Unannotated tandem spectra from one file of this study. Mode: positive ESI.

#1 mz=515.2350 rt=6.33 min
peak_list = [
    (193.084, 18),
    (203.105, 24),
    (205.084, 22),
    (205.121, 17),
    (219.097, 18),
    (233.116, 76),
    (247.094, 16),
    (249.110, 45),
    (251.126, 63),
    (252.132, 38),
    (267.122, 39),
    (273.143, 15),
    (397.160, 20),
    (429.154, 21),
    (435.211, 26),
    (437.191, 17),
    (447.158, 27),
    (455.201, 30),
    (479.207, 52),
    (480.208, 25),
    (497.215, 100),
    (498.215, 37)
]

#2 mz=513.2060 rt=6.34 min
peak_list = [
    (137.061, 12),
    (149.059, 12),
    (163.038, 13),
    (163.075, 14),
    (165.052, 19),
    (177.090, 21),
    (181.049, 33),
    (181.084, 16),
    (187.114, 14),
    (189.092, 16),
    (191.068, 20),
    (203.105, 16),
    (205.087, 27),
    (205.121, 49),
    (207.066, 20),
    (207.100, 13),
    (219.102, 15),
    (231.098, 17),
    (233.117, 100),
    (247.096, 24),
    (249.111, 49),
    (251.127, 56)
]

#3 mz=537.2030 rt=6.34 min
peak_list = [
    (234.126, 98),
    (259.172, 49),
    (288.812, 62),
    (309.175, 70),
    (333.174, 47),
    (399.869, 47),
    (475.465, 72),
    (487.200, 50),
    (491.185, 76),
    (497.670, 57),
    (498.135, 75),
    (500.130, 57),
    (505.019, 67),
    (510.066, 49),
    (517.153, 65),
    (519.063, 59),
    (519.171, 47),
    (519.244, 100),
    (519.280, 62),
    (522.219, 70),
    (527.735, 49),
    (530.716, 59)
]

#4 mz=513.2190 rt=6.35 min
peak_list = [
    (137.060, 19),
    (149.061, 18),
    (165.056, 25),
    (177.092, 24),
    (181.052, 69),
    (181.087, 37),
    (191.074, 22),
    (203.104, 20),
    (203.112, 16),
    (205.088, 52),
    (205.123, 41),
    (207.065, 36),
    (215.107, 23),
    (219.104, 28),
    (231.102, 27),
    (233.120, 96),
    (234.123, 20),
    (247.098, 30),
    (249.115, 100),
    (251.132, 58),
    (251.141, 16),
    (275.130, 27)
]

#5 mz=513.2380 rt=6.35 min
peak_list = [
    (131.087, 42),
    (135.043, 48),
    (137.061, 60),
    (149.061, 32),
    (161.061, 30),
    (163.076, 40),
    (165.057, 61),
    (165.092, 42),
    (175.077, 54),
    (177.093, 62),
    (181.051, 100),
    (181.087, 38),
    (187.115, 32),
    (189.093, 52),
    (191.072, 29),
    (203.108, 35),
    (205.088, 31),
    (205.124, 65),
    (207.068, 49),
    (219.104, 43),
    (231.106, 44),
    (233.119, 56)
]

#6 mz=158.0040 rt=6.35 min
peak_list = [
    (102.013, 2),
    (102.054, 2),
    (105.068, 1),
    (106.993, 100),
    (107.084, 2),
    (114.971, 2),
    (115.964, 2),
    (116.978, 5),
    (119.082, 2),
    (119.087, 9),
    (121.006, 3),
    (125.001, 19),
    (128.949, 2),
    (130.006, 3),
    (131.086, 3),
    (133.096, 2),
    (135.946, 2),
    (137.038, 4),
    (147.118, 2),
    (153.048, 2),
    (155.085, 1),
    (158.004, 31)
]

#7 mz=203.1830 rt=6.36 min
peak_list = [
    (105.070, 66),
    (106.070, 8),
    (106.991, 23),
    (107.085, 39),
    (109.100, 41),
    (119.086, 97),
    (120.089, 17),
    (121.101, 31),
    (129.075, 8),
    (131.088, 13),
    (133.102, 43),
    (135.080, 13),
    (135.115, 11),
    (138.063, 8),
    (145.104, 11),
    (147.117, 100),
    (148.121, 9),
    (159.083, 9),
    (159.116, 13),
    (161.093, 10),
    (161.131, 33),
    (203.179, 29)
]

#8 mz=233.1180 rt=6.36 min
peak_list = [
    (102.033, 79),
    (105.069, 30),
    (109.064, 25),
    (110.020, 100),
    (111.020, 69),
    (111.041, 22),
    (112.015, 19),
    (112.021, 13),
    (113.962, 12),
    (116.064, 13),
    (120.023, 29),
    (125.988, 17),
    (129.068, 36),
    (135.080, 29),
    (137.059, 26),
    (157.064, 18),
    (158.004, 16),
    (161.058, 17),
    (165.055, 97),
    (172.087, 27),
    (175.075, 34),
    (176.082, 20)
]

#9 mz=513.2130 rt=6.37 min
peak_list = [
    (107.049, 25),
    (121.065, 25),
    (135.046, 74),
    (137.059, 34),
    (149.061, 55),
    (149.095, 26),
    (151.038, 34),
    (159.080, 47),
    (161.096, 29),
    (163.039, 28),
    (163.076, 40),
    (165.055, 43),
    (175.074, 50),
    (181.050, 100),
    (183.066, 27),
    (189.092, 38),
    (191.071, 31),
    (201.091, 29),
    (205.086, 47),
    (205.121, 49),
    (219.103, 26),
    (233.117, 39)
]

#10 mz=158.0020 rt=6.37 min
peak_list = [
    (106.993, 100),
    (107.993, 2),
    (110.105, 2),
    (113.961, 2),
    (116.974, 3),
    (116.979, 3),
    (117.067, 2),
    (117.933, 2),
    (118.072, 2),
    (119.086, 5),
    (120.023, 6),
    (121.006, 1),
    (125.002, 13),
    (128.112, 2),
    (130.007, 5),
    (131.083, 2),
    (133.100, 2),
    (134.103, 1),
    (135.042, 2),
    (135.946, 4),
    (137.062, 2),
    (158.003, 12)
]

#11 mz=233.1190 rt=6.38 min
peak_list = [
    (102.014, 23),
    (102.034, 100),
    (103.056, 21),
    (105.069, 24),
    (109.065, 78),
    (110.021, 76),
    (111.020, 93),
    (111.039, 30),
    (112.017, 21),
    (115.054, 37),
    (120.024, 28),
    (125.985, 27),
    (128.062, 59),
    (129.070, 51),
    (131.047, 19),
    (135.081, 31),
    (153.074, 19),
    (157.066, 48),
    (161.063, 22),
    (165.055, 60),
    (175.075, 85),
    (233.119, 24)
]

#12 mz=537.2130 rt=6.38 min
peak_list = [
    (200.963, 1),
    (203.808, 1),
    (207.070, 1),
    (220.146, 2),
    (233.118, 2),
    (235.096, 1),
    (249.110, 1),
    (269.804, 1),
    (273.110, 3),
    (287.087, 1),
    (305.056, 1),
    (337.145, 1),
    (374.362, 1),
    (462.166, 1),
    (469.147, 3),
    (471.166, 1),
    (479.202, 1),
    (497.155, 1),
    (499.111, 1),
    (501.247, 1),
    (515.229, 3),
    (537.212, 100)
]

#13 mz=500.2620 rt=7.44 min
peak_list = [
    (205.122, 1),
    (233.116, 6),
    (234.119, 2),
    (249.111, 12),
    (250.113, 4),
    (251.128, 100),
    (252.131, 50),
    (253.133, 8),
    (463.167, 2),
    (481.218, 2),
    (482.186, 1),
    (482.224, 8),
    (483.203, 1),
    (483.232, 4),
    (485.253, 1)
]

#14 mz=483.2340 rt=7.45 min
peak_list = [
    (165.054, 16),
    (175.075, 11),
    (177.092, 4),
    (181.048, 5),
    (189.126, 17),
    (207.064, 4),
    (215.106, 23),
    (217.121, 45),
    (218.124, 5),
    (231.100, 25),
    (233.115, 50),
    (234.122, 6),
    (235.132, 100),
    (236.135, 22),
    (249.111, 43),
    (250.113, 5),
    (251.124, 11),
    (301.103, 4),
    (447.218, 4),
    (465.225, 16),
    (466.227, 6),
    (483.235, 27)
]

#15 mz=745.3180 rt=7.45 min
peak_list = [
    (165.051, 5),
    (175.076, 4),
    (181.046, 8),
    (191.065, 4),
    (205.081, 5),
    (207.064, 16),
    (219.096, 5),
    (231.099, 11),
    (233.113, 14),
    (247.092, 4),
    (249.111, 100),
    (250.113, 20),
    (251.125, 11),
    (367.151, 4),
    (479.197, 9),
    (480.198, 6),
    (481.211, 7),
    (497.210, 9),
    (727.308, 13),
    (728.315, 12),
    (729.322, 6),
    (745.319, 15)
]

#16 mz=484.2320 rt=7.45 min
peak_list = [
    (119.086, 17),
    (131.084, 12),
    (135.080, 16),
    (137.057, 15),
    (147.081, 29),
    (161.061, 24),
    (161.095, 30),
    (163.039, 13),
    (165.053, 100),
    (171.075, 13),
    (174.103, 15),
    (176.084, 12),
    (181.048, 32),
    (187.112, 12),
    (188.084, 15),
    (189.088, 22),
    (189.098, 11),
    (189.127, 36),
    (190.127, 12),
    (205.119, 12),
    (215.106, 15),
    (233.116, 13)
]

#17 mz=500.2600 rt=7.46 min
peak_list = [
    (177.087, 2),
    (181.046, 2),
    (183.062, 2),
    (191.102, 2),
    (205.120, 9),
    (206.122, 3),
    (207.099, 1),
    (233.114, 16),
    (234.118, 9),
    (235.122, 2),
    (249.109, 10),
    (250.112, 6),
    (251.125, 100),
    (252.128, 59),
    (253.132, 10),
    (432.164, 2),
    (482.221, 3)
]

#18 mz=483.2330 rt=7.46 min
peak_list = [
    (137.056, 12),
    (147.079, 12),
    (151.035, 10),
    (163.035, 16),
    (165.052, 50),
    (165.087, 10),
    (175.073, 28),
    (176.076, 19),
    (177.088, 19),
    (181.047, 53),
    (187.109, 24),
    (188.077, 14),
    (189.088, 25),
    (189.124, 100),
    (207.061, 12),
    (215.103, 57),
    (217.119, 92),
    (218.121, 15),
    (231.096, 33),
    (233.112, 40),
    (235.129, 47),
    (249.107, 18)
]

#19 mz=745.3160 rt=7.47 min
peak_list = [
    (137.056, 8),
    (165.052, 27),
    (177.090, 9),
    (181.045, 53),
    (181.083, 15),
    (183.060, 7),
    (191.068, 27),
    (205.119, 9),
    (207.063, 25),
    (207.100, 8),
    (219.099, 14),
    (229.083, 7),
    (231.099, 25),
    (233.112, 18),
    (247.092, 13),
    (249.108, 100),
    (250.111, 26),
    (283.124, 10),
    (383.143, 7),
    (395.147, 8),
    (429.144, 11),
    (479.197, 7)
]

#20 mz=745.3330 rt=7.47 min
peak_list = [
    (249.109, 28),
    (437.272, 10),
    (529.195, 11),
    (711.302, 10),
    (713.916, 10),
    (727.298, 100),
    (728.301, 54),
    (729.315, 60),
    (729.346, 16),
    (730.315, 24),
    (731.296, 16),
    (731.332, 24)
]

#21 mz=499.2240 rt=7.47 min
peak_list = [
    (205.119, 7),
    (206.123, 1),
    (233.113, 15),
    (234.116, 2),
    (249.108, 6),
    (250.111, 1),
    (251.124, 100),
    (252.127, 18),
    (253.129, 2),
    (499.222, 3)
]

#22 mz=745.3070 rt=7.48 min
peak_list = [
    (119.084, 6),
    (165.051, 13),
    (175.071, 9),
    (177.088, 9),
    (181.046, 30),
    (181.083, 12),
    (189.087, 13),
    (191.068, 19),
    (203.102, 9),
    (205.079, 8),
    (207.062, 50),
    (229.079, 7),
    (231.096, 18),
    (231.105, 6),
    (233.112, 11),
    (249.108, 100),
    (250.112, 12),
    (251.122, 6),
    (283.129, 8),
    (287.122, 6),
    (411.138, 8),
    (479.203, 7)
]

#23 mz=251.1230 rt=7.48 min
peak_list = [
    (109.103, 1),
    (135.081, 1),
    (163.106, 1),
    (174.995, 1),
    (175.070, 1),
    (177.089, 4),
    (183.064, 1),
    (187.110, 1),
    (191.067, 1),
    (191.107, 3),
    (192.109, 1),
    (195.099, 2),
    (205.120, 27),
    (206.121, 3),
    (215.100, 1),
    (215.107, 2),
    (233.115, 44),
    (233.144, 1),
    (234.119, 7),
    (235.096, 1),
    (235.122, 1),
    (251.126, 100)
]

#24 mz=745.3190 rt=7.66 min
peak_list = [
    (109.102, 1),
    (155.826, 1),
    (202.921, 1),
    (249.112, 2),
    (251.125, 1),
    (479.202, 2),
    (693.300, 2),
    (694.309, 1),
    (709.296, 1),
    (711.302, 1),
    (712.310, 1),
    (718.325, 1),
    (727.308, 6),
    (728.293, 1),
    (728.316, 3),
    (729.321, 11),
    (730.283, 1),
    (730.323, 3),
    (731.313, 3),
    (731.343, 3),
    (735.806, 1),
    (745.317, 100)
]

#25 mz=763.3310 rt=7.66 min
peak_list = [
    (233.117, 22),
    (234.118, 6),
    (249.110, 10),
    (251.119, 9),
    (251.127, 15),
    (479.199, 5),
    (497.207, 12),
    (513.207, 9),
    (515.218, 10),
    (709.291, 21),
    (710.300, 9),
    (711.311, 5),
    (727.288, 6),
    (727.307, 25),
    (728.295, 6),
    (728.314, 11),
    (729.324, 16),
    (745.312, 62),
    (746.314, 35),
    (747.325, 35),
    (748.328, 12),
    (763.323, 100)
]

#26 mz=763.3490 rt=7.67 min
peak_list = [
    (165.052, 21),
    (231.098, 72),
    (233.115, 100),
    (249.109, 57),
    (249.116, 22),
    (251.126, 69),
    (429.148, 21),
    (449.191, 21),
    (479.192, 25),
    (479.211, 17),
    (497.213, 26),
    (515.223, 33),
    (633.264, 18),
    (659.238, 18),
    (663.286, 27),
    (691.279, 24),
    (709.293, 51),
    (710.308, 28),
    (727.311, 31),
    (728.314, 21),
    (746.314, 25),
    (747.318, 17)
]

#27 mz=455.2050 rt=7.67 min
peak_list = [
    (105.069, 7),
    (119.084, 11),
    (122.064, 6),
    (123.077, 5),
    (125.058, 6),
    (129.067, 6),
    (129.072, 5),
    (131.083, 7),
    (135.041, 7),
    (137.058, 10),
    (139.038, 82),
    (140.041, 9),
    (151.074, 5),
    (153.052, 5),
    (161.091, 9),
    (162.062, 6),
    (173.092, 7),
    (175.073, 16),
    (179.103, 5),
    (207.101, 100),
    (208.099, 11),
    (257.117, 6)
]

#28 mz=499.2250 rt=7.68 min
peak_list = [
    (102.032, 11),
    (110.018, 10),
    (111.018, 16),
    (111.036, 3),
    (112.016, 7),
    (119.084, 2),
    (234.151, 2),
    (249.108, 7),
    (251.125, 100),
    (252.128, 16),
    (253.129, 2),
    (481.214, 12),
    (482.219, 3),
    (483.195, 3),
    (483.229, 4),
    (484.233, 2),
    (499.226, 94)
]

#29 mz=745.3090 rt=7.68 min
peak_list = [
    (231.097, 6),
    (233.116, 5),
    (249.109, 28),
    (250.111, 5),
    (251.124, 20),
    (479.201, 19),
    (481.211, 7),
    (481.226, 6),
    (497.210, 9),
    (499.228, 11),
    (659.238, 6),
    (709.296, 10),
    (710.300, 5),
    (711.308, 18),
    (712.300, 4),
    (727.302, 100),
    (728.307, 51),
    (729.315, 49),
    (730.319, 22),
    (731.310, 6),
    (731.341, 11),
    (745.313, 91)
]

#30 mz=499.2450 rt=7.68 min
peak_list = [
    (137.057, 3),
    (149.093, 4),
    (151.072, 3),
    (159.118, 3),
    (165.053, 9),
    (177.091, 13),
    (181.048, 5),
    (181.084, 3),
    (183.065, 5),
    (187.111, 5),
    (191.068, 5),
    (191.104, 8),
    (195.100, 4),
    (205.086, 3),
    (205.121, 75),
    (206.123, 10),
    (215.105, 3),
    (233.115, 75),
    (234.116, 9),
    (249.110, 3),
    (251.126, 100),
    (252.130, 16)
]

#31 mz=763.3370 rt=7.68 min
peak_list = [
    (137.062, 19),
    (165.054, 70),
    (175.077, 34),
    (181.048, 23),
    (189.088, 19),
    (201.095, 21),
    (205.085, 23),
    (215.068, 41),
    (215.109, 20),
    (217.083, 20),
    (219.100, 20),
    (231.096, 22),
    (231.107, 25),
    (233.116, 100),
    (241.085, 19),
    (247.098, 24),
    (249.109, 57),
    (251.129, 34),
    (271.128, 18),
    (273.112, 23),
    (449.195, 49),
    (477.188, 26)
]

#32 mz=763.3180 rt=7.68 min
peak_list = [
    (123.083, 1),
    (233.118, 1),
    (251.121, 1),
    (495.206, 1),
    (499.228, 1),
    (513.210, 1),
    (515.223, 1),
    (621.114, 1),
    (709.292, 1),
    (727.301, 2),
    (728.311, 1),
    (729.323, 1),
    (745.315, 7),
    (746.312, 5),
    (747.291, 1),
    (747.327, 8),
    (748.327, 2),
    (748.351, 2),
    (749.294, 1),
    (749.326, 1),
    (749.362, 1),
    (763.326, 100)
]

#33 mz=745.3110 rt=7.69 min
peak_list = [
    (102.033, 35),
    (110.019, 36),
    (111.020, 54),
    (112.016, 20),
    (231.100, 6),
    (249.111, 32),
    (251.126, 17),
    (479.201, 19),
    (481.219, 16),
    (497.213, 16),
    (499.223, 9),
    (499.239, 8),
    (709.296, 6),
    (710.300, 6),
    (711.311, 21),
    (712.319, 8),
    (727.307, 100),
    (728.309, 46),
    (729.320, 54),
    (730.324, 23),
    (731.334, 10),
    (745.316, 98)
]

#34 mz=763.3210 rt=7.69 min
peak_list = [
    (229.083, 31),
    (231.101, 24),
    (233.117, 100),
    (249.111, 44),
    (251.127, 80),
    (449.187, 22),
    (479.202, 54),
    (481.216, 49),
    (495.195, 51),
    (497.216, 28),
    (515.229, 59),
    (659.255, 26),
    (692.287, 22),
    (709.301, 57),
    (710.298, 30),
    (711.304, 27),
    (727.304, 42),
    (728.310, 37),
    (729.316, 45),
    (745.320, 50),
    (746.316, 21),
    (747.334, 34)
]

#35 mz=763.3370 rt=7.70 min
peak_list = [
    (147.078, 23),
    (163.077, 27),
    (165.056, 56),
    (189.092, 20),
    (203.069, 25),
    (203.107, 39),
    (205.084, 27),
    (205.123, 25),
    (219.099, 29),
    (229.087, 20),
    (231.101, 82),
    (233.115, 100),
    (234.121, 40),
    (245.118, 22),
    (247.095, 23),
    (249.116, 39),
    (251.124, 69),
    (255.098, 20),
    (266.115, 20),
    (299.129, 26),
    (343.159, 20),
    (495.200, 28)
]

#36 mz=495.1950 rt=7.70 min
peak_list = [
    (231.098, 4),
    (231.107, 2),
    (249.113, 5),
    (251.127, 26),
    (287.129, 1),
    (359.148, 2),
    (383.148, 2),
    (385.162, 3),
    (427.140, 2),
    (429.156, 2),
    (449.191, 1),
    (451.215, 2),
    (455.155, 1),
    (455.206, 5),
    (456.211, 2),
    (477.190, 9),
    (478.194, 3),
    (479.205, 9),
    (479.219, 3),
    (480.207, 3),
    (481.219, 10),
    (495.201, 100)
]

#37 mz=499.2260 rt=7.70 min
peak_list = [
    (183.064, 1),
    (205.122, 6),
    (231.100, 1),
    (233.118, 16),
    (234.120, 3),
    (235.128, 1),
    (247.095, 1),
    (249.113, 5),
    (250.116, 1),
    (251.129, 100),
    (252.132, 17),
    (253.137, 2),
    (481.218, 2),
    (499.230, 2)
]

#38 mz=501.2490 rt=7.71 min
peak_list = [
    (105.073, 1),
    (205.119, 1),
    (233.112, 1),
    (233.122, 1),
    (249.111, 3),
    (251.126, 76),
    (252.129, 14),
    (253.134, 3),
    (263.199, 1),
    (460.963, 1),
    (463.168, 1),
    (465.228, 1),
    (473.250, 5),
    (483.198, 8),
    (483.222, 1),
    (483.239, 2),
    (484.196, 1),
    (484.238, 2),
    (485.208, 2),
    (501.244, 100)
]

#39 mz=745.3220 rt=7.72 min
peak_list = [
    (233.114, 7),
    (249.109, 21),
    (249.119, 5),
    (250.115, 5),
    (251.116, 5),
    (251.128, 14),
    (479.195, 6),
    (479.207, 9),
    (481.217, 10),
    (497.214, 13),
    (499.229, 7),
    (575.259, 6),
    (709.293, 18),
    (710.295, 7),
    (711.307, 20),
    (727.305, 70),
    (728.310, 27),
    (729.314, 28),
    (729.334, 12),
    (730.322, 10),
    (731.338, 10),
    (745.316, 100)
]

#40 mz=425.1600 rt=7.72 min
peak_list = [
    (135.041, 100),
    (137.057, 46),
    (145.027, 23),
    (161.058, 23),
    (163.038, 23),
    (165.055, 35),
    (174.065, 44),
    (175.073, 47),
    (177.054, 86),
    (185.093, 24),
    (189.051, 33),
    (189.089, 27),
    (195.076, 24),
    (203.108, 38),
    (217.086, 24),
    (235.075, 24),
    (243.093, 23),
    (267.098, 25),
    (279.097, 32),
    (283.088, 47),
    (311.092, 27),
    (313.100, 32)
]

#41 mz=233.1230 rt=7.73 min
peak_list = [
    (102.032, 30),
    (105.068, 49),
    (107.049, 24),
    (109.063, 86),
    (110.019, 22),
    (111.019, 24),
    (115.053, 66),
    (128.061, 65),
    (129.068, 87),
    (135.079, 55),
    (145.062, 21),
    (151.074, 22),
    (152.060, 20),
    (153.067, 36),
    (157.063, 58),
    (160.050, 28),
    (161.058, 63),
    (165.053, 80),
    (171.078, 31),
    (172.084, 25),
    (175.074, 100),
    (181.062, 31)
]

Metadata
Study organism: Fungi
Instrument: Xevo G2-S QTof
Method: Xevo G2-S QTof, reverse phase C18, ESI positive
Material: fungal culture extract
Extract: ethyl acetate (100%), C18 solid phase extraction
Medium: solid medium
Dataset: Fungi from Brazilian Amazon
